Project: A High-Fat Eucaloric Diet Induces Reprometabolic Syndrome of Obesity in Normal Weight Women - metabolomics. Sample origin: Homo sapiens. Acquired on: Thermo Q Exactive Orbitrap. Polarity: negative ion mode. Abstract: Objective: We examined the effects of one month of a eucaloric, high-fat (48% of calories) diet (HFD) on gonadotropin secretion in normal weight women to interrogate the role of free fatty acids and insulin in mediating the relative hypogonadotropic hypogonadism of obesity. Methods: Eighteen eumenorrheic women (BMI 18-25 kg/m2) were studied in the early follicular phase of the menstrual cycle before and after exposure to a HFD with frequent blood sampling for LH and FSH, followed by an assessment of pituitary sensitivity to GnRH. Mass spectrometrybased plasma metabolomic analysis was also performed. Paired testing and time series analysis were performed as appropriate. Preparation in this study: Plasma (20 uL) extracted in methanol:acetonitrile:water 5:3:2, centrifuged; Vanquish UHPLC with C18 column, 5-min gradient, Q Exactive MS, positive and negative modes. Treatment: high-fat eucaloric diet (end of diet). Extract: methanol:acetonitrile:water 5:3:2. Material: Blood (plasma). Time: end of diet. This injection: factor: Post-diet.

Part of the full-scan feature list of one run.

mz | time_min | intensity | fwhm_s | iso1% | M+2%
149.060 | 1.72 | 3.4e5 | 2 | - | -
134.046 | 1.72 | 1.9e5 | 3 | - | -
229.144 | 1.72 | 1.4e5 | 3 | - | -
295.132 | 1.72 | 6.9e4 | 2 | - | -
232.059 | 1.72 | 4.4e4 | 2 | - | -
187.097 | 1.72 | 3.6e4 | 4 | - | -
191.019 | 1.72 | 3.6e4 | 11 | - | -
124.014 | 1.72 | 2.8e4 | 5 | - | -
149.936 | 1.72 | 2.8e4 | 6 | - | -
413.165 | 1.72 | 2.3e4 | 2 | - | -
214.145 | 1.73 | 2.5e5 | 2 | - | -
243.909 | 1.73 | 4.6e4 | 5 | - | -
209.082 | 1.73 | 4.2e4 | 2 | - | -
153.030 | 1.73 | 4.2e4 | 7 | - | -
301.166 | 1.73 | 3.0e4 | 2 | - | -
174.961 | 1.73 | 2.1e4 | 3 | - | -
127.112 | 1.74 | 1.2e5 | 2 | - | -
169.086 | 1.74 | 8.3e4 | 2 | - | -
178.066 | 1.74 | 7.5e4 | 1 | - | -
321.148 | 1.74 | 6.5e4 | 1 | - | -
443.156 | 1.74 | 6.1e4 | 1 | - | -
198.113 | 1.74 | 4.2e4 | 1 | - | -
69.016 | 1.74 | 3.3e4 | 10 | - | -
256.927 | 1.74 | 2.0e4 | 5 | - | -
95.024 | 1.74 | 3.7e5 | 7 | - | -
107.024 | 1.74 | 3.2e5 | 8 | - | -
299.071 | 1.74 | 2.9e5 | 2 | - | -
140.045 | 1.74 | 1.9e5 | 6 | - | -
287.044 | 1.74 | 1.8e5 | 2 | - | -
293.052 | 1.74 | 1.3e5 | 2 | - | -
129.029 | 1.74 | 1.2e5 | 11 | - | -
139.050 | 1.74 | 1.2e5 | 9 | - | -
241.038 | 1.74 | 1.1e5 | 2 | - | -
98.035 | 1.74 | 1.1e5 | 6 | - | -
126.030 | 1.74 | 1.1e5 | 7 | - | -
116.049 | 1.74 | 1.0e5 | 1 | - | -
262.621 | 1.74 | 9.0e4 | 1 | - | -
87.019 | 1.74 | 8.3e4 | 17 | - | -
150.030 | 1.74 | 7.7e4 | 6 | - | -
343.001 | 1.74 | 7.3e4 | 2 | - | -
256.156 | 1.74 | 7.3e4 | 2 | - | -
112.039 | 1.74 | 7.2e4 | 17 | - | -
146.035 | 1.74 | 7.1e4 | 8 | - | -
339.058 | 1.74 | 6.7e4 | 2 | - | -
309.026 | 1.74 | 6.3e4 | 2 | - | -
265.057 | 1.74 | 5.8e4 | 2 | - | -
94.028 | 1.74 | 5.8e4 | 6 | - | -
157.061 | 1.74 | 5.3e4 | 8 | - | -
219.077 | 1.74 | 5.0e4 | 2 | - | -
182.056 | 1.74 | 4.9e4 | 6 | - | -
321.053 | 1.74 | 4.8e4 | 1 | - | -
261.041 | 1.74 | 4.7e4 | 1 | - | -
73.039 | 1.74 | 4.6e4 | 8 | - | -
541.267 | 1.74 | 4.5e4 | 1 | - | -
347.003 | 1.74 | 4.4e4 | 9 | - | -
90.008 | 1.74 | 4.1e4 | 5 | - | -
170.056 | 1.74 | 3.9e4 | 9 | - | -
199.097 | 1.74 | 3.8e4 | 3 | - | -
96.019 | 1.74 | 3.7e4 | 10 | - | -
66.008 | 1.74 | 3.7e4 | 9 | - | -
117.029 | 1.74 | 3.6e4 | 10 | - | -
167.057 | 1.74 | 3.3e4 | 5 | - | -
117.066 | 1.74 | 3.0e4 | 8 | - | -
128.045 | 1.74 | 2.9e4 | 10 | - | -
240.871 | 1.74 | 2.9e4 | 5 | - | -
98.043 | 1.74 | 2.9e4 | 7 | - | -
300.912 | 1.74 | 2.6e4 | 8 | - | -
93.027 | 1.74 | 2.6e4 | 6 | - | -
184.072 | 1.74 | 2.4e4 | 3 | - | -
109.003 | 1.74 | 2.3e4 | 6 | - | -
115.050 | 1.75 | 3.8e5 | 17 | - | -
125.034 | 1.75 | 3.3e5 | 8 | - | -
115.919 | 1.75 | 2.5e5 | 10 | - | -
121.039 | 1.75 | 2.1e5 | 5 | - | -
132.922 | 1.75 | 2.0e5 | 7 | - | -
108.019 | 1.75 | 2.0e5 | 8 | - | -
72.008 | 1.75 | 1.6e5 | 29 | - | -
311.666 | 1.75 | 1.5e5 | 1 | - | -
131.081 | 1.75 | 1.5e5 | 10 | - | -
152.046 | 1.75 | 1.4e5 | 6 | - | -
164.046 | 1.75 | 1.4e5 | 6 | - | -
551.250 | 1.75 | 1.2e5 | 2 | 29 | -
227.129 | 1.75 | 1.1e5 | 3 | - | -
154.061 | 1.75 | 1.1e5 | 9 | - | -
241.092 | 1.75 | 1.1e5 | 8 | - | -
247.137 | 1.75 | 1.0e5 | 1 | - | -
174.954 | 1.75 | 9.8e4 | 11 | - | -
143.045 | 1.75 | 9.4e4 | 14 | - | -
190.954 | 1.75 | 8.7e4 | 11 | - | -
161.046 | 1.75 | 8.3e4 | 10 | - | -
160.051 | 1.75 | 7.5e4 | 5 | - | -
187.062 | 1.75 | 7.5e4 | 6 | - | -
101.034 | 1.75 | 7.5e4 | 10 | - | -
315.182 | 1.75 | 6.6e4 | 1 | - | -
111.055 | 1.75 | 6.5e4 | 5 | - | -
185.074 | 1.75 | 6.3e4 | 2 | - | -
135.030 | 1.75 | 5.7e4 | 8 | - | -
553.267 | 1.75 | 5.6e4 | 2 | - | -
151.061 | 1.75 | 5.5e4 | 5 | - | -
567.318 | 1.75 | 5.2e4 | 1 | - | -
